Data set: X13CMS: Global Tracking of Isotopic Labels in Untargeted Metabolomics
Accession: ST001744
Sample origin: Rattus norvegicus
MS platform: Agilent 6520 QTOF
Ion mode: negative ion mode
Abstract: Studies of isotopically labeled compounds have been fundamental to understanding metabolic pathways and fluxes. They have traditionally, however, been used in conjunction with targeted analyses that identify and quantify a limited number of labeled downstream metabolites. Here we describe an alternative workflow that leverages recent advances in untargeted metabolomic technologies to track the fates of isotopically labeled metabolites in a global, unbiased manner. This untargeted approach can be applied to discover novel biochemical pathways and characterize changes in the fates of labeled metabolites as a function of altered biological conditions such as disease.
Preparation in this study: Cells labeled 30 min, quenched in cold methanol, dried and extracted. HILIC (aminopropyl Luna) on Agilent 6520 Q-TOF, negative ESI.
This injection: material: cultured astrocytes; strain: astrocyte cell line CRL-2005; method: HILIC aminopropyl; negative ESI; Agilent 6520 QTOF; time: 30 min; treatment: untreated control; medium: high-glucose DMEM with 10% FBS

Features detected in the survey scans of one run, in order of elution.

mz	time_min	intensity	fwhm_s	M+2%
235.172	1.63	8.9e3	10	-
261.132	1.63	8.9e3	5	-
676.318	1.63	7.1e3	5	-
36.967	1.63	6.7e3	9	-
357.296	1.63	4.9e3	6	-
585.503	1.64	9.4e3	8	-
387.271	1.64	8.8e3	6	-
349.272	1.64	8.2e3	6	-
439.297	1.66	6.8e3	6	-
99.081	1.66	6.5e3	4	-
307.066	1.66	5.8e3	4	-
815.521	1.67	7.4e3	4	-
716.412	1.67	4.3e3	4	-
371.172	1.67	2.8e3	5	-
100.987	1.67	2.8e3	5	-
697.454	1.69	8.6e3	5	-
845.521	1.69	8.4e3	5	-
551.136	1.69	8.0e3	6	-
849.377	1.69	7.1e3	4	-
189.091	1.69	6.8e3	6	-
71.015	1.69	5.8e3	53	-
787.493	1.69	4.8e3	5	-
199.167	1.69	4.0e3	38	-
231.102	1.71	8.4e3	6	-
117.034	1.71	6.4e3	5	-
153.092	1.71	5.5e3	9	-
163.067	1.71	4.3e3	6	-
276.096	1.71	3.6e3	6	-
842.382	1.71	3.1e3	4	-
778.398	1.71	2.9e3	10	-
56.997	1.71	2.4e3	6	-
448.172	1.72	8.9e3	5	-
423.151	1.72	8.4e3	4	-
859.374	1.72	7.1e3	7	-
815.369	1.72	6.9e3	4	-
297.140	1.72	4.2e3	4	-
448.316	1.72	3.6e3	7	-
271.224	1.72	3.5e3	6	-
680.312	1.72	3.2e3	7	-
384.308	1.72	2.5e3	4	-
291.105	1.74	7.1e3	9	-
314.208	1.74	6.7e3	5	-
193.118	1.74	4.2e3	5	-
372.162	1.74	4.1e3	6	-
518.291	1.74	3.9e3	4	-
311.169	1.74	3.6e3	4	-
177.085	1.74	3.5e3	5	-
278.107	1.74	3.0e3	6	-
362.172	1.74	2.3e3	8	-
681.306	1.74	2.3e3	7	-
223.131	1.75	9.2e3	5	-
401.166	1.75	6.8e3	7	-
108.021	1.75	6.3e3	4	-
156.002	1.75	5.7e3	40	-
171.100	1.75	5.2e3	25	-
225.148	1.75	4.4e3	8	-
1065.482	1.75	3.8e3	4	-
269.130	1.75	3.1e3	6	-
203.162	1.75	3.0e3	7	-
809.391	1.75	2.7e3	8	-
113.989	1.75	2.6e3	8	-
894.578	1.77	9.5e3	3	-
133.010	1.77	9.1e3	4	-
159.137	1.77	8.3e3	4	-
142.033	1.77	7.4e3	4	-
99.044	1.77	7.0e3	9	-
143.106	1.77	7.0e3	10	-
892.571	1.77	6.1e3	4	-
87.009	1.77	5.5e3	14	-
83.025	1.77	5.4e3	58	-
731.274	1.77	4.9e3	47	-
136.049	1.77	4.7e3	10	-
143.035	1.77	4.1e3	25	-
793.397	1.77	4.1e3	8	-
140.070	1.77	4.0e3	4	-
93.034	1.77	3.8e3	4	-
729.387	1.77	3.8e3	4	-
402.166	1.77	3.6e3	4	-
764.367	1.77	3.1e3	6	-
353.177	1.77	3.1e3	6	-
351.096	1.77	2.5e3	8	-
75.963	1.77	2.2e3	8	-
125.026	1.77	2.1e3	7	-
129.055	1.78	7.0e3	12	-
129.088	1.78	4.5e3	13	-
203.087	1.78	3.3e3	7	-
829.568	1.78	2.2e3	5	-
275.106	1.80	9.3e3	52	-
113.058	1.80	7.8e3	8	-
840.546	1.80	4.9e3	4	-
143.068	1.80	4.8e3	5	-
276.100	1.80	3.2e3	7	-
303.168	1.80	2.4e3	4	-
134.973	1.80	2.2e3	5	-
712.389	1.81	9.2e3	5	-
816.551	1.81	9.0e3	4	-
806.562	1.81	8.0e3	7	-
115.074	1.81	5.7e3	13	-
804.562	1.81	5.4e3	5	-
878.565	1.81	2.7e3	5	-
101.058	1.83	9.0e3	11	-
87.044	1.83	8.3e3	15	-
201.109	1.83	5.6e3	7	-
100.040	1.83	2.7e3	12	-
232.118	1.85	9.3e3	3	-
137.060	1.85	8.4e3	6	-
776.539	1.85	5.7e3	7	86
221.138	1.85	5.0e3	8	-
183.100	1.85	4.0e3	13	-
421.239	1.85	3.0e3	6	-
1043.691	1.86	9.4e3	4	-
632.347	1.86	9.0e3	4	-
987.631	1.86	8.9e3	3	-
544.962	1.86	8.8e3	9	-
594.959	1.86	8.6e3	6	-
722.503	1.86	8.5e3	8	-
566.340	1.86	8.5e3	5	-
644.956	1.86	8.5e3	4	-
694.951	1.86	8.1e3	4	-
750.534	1.86	7.9e3	9	-
407.219	1.86	7.7e3	5	-
744.948	1.86	7.4e3	4	-
494.966	1.86	6.9e3	5	-
738.496	1.86	6.5e3	8	-
794.943	1.86	6.4e3	4	-
367.354	1.86	6.2e3	5	-
531.287	1.86	6.1e3	5	-
714.491	1.86	5.9e3	11	-
369.305	1.86	5.6e3	6	-
1052.647	1.86	5.0e3	5	-
226.175	1.86	4.6e3	6	-
293.177	1.86	4.1e3	4	-
485.298	1.86	3.8e3	8	-
904.560	1.86	3.8e3	6	-
397.333	1.86	3.7e3	5	-
281.148	1.86	3.6e3	17	-
576.314	1.86	3.4e3	6	-
865.491	1.86	3.1e3	5	-
614.326	1.86	3.0e3	7	-
425.227	1.86	3.0e3	8	-
867.512	1.86	2.5e3	4	-
394.973	1.88	6.4e3	12	-
578.320	1.88	6.1e3	9	-
444.970	1.88	6.0e3	10	-
513.323	1.88	5.7e3	22	-
429.192	1.88	5.2e3	13	-
668.299	1.88	4.6e3	9	-
702.399	1.88	4.4e3	8	-
311.164	1.89	9.3e3	11	-
706.394	1.89	7.8e3	12	-
763.538	1.89	6.2e3	12	-
720.411	1.89	6.0e3	12	-
311.292	1.89	5.9e3	11	-
344.978	1.89	5.4e3	19	-
670.365	1.89	5.2e3	12	-
279.229	1.89	4.6e3	23	-
680.398	1.89	4.1e3	10	-
564.405	1.89	3.9e3	16	-
732.402	1.89	3.9e3	16	-
267.230	1.89	3.8e3	19	-
844.558	1.89	3.7e3	10	-
674.381	1.89	3.4e3	8	-
842.533	1.89	3.4e3	6	-
431.317	1.89	3.2e3	10	-
174.054	1.89	3.2e3	13	-
1023.609	1.89	3.2e3	9	-
692.363	1.89	2.7e3	11	-
145.053	1.91	7.9e3	38	-
489.282	1.91	4.1e3	5	-
747.402	1.91	3.6e3	18	-
848.578	1.91	3.3e3	11	-
806.547	1.91	3.3e3	5	-
826.477	1.91	3.2e3	5	-
225.075	1.91	2.7e3	6	-
280.982	1.91	2.6e3	23	-
866.522	1.91	2.5e3	5	-
228.202	1.91	2.4e3	32	-
870.566	1.91	2.2e3	8	-
294.981	1.92	4.3e3	25	-
750.392	1.92	4.2e3	5	-
130.086	1.92	3.8e3	108	-
339.093	1.92	2.8e3	8	-
767.380	1.92	2.4e3	41	-
136.989	1.92	2.4e3	13	-
244.984	1.94	6.4e3	29	-
464.306	1.94	5.4e3	21	-
778.412	1.94	4.4e3	8	-
809.393	1.94	3.5e3	40	-
360.135	1.94	3.3e3	9	-
265.145	1.94	2.9e3	5	-
641.564	1.94	2.7e3	33	-
751.386	1.94	2.3e3	41	-
359.151	1.94	2.2e3	6	-
734.397	1.96	6.1e3	42	-
419.320	1.96	5.7e3	21	-
508.288	1.96	3.4e3	8	-
334.133	1.96	3.4e3	9	-
319.121	1.96	3.2e3	16	-
230.986	1.96	3.2e3	27	-
772.506	1.96	2.9e3	8	-
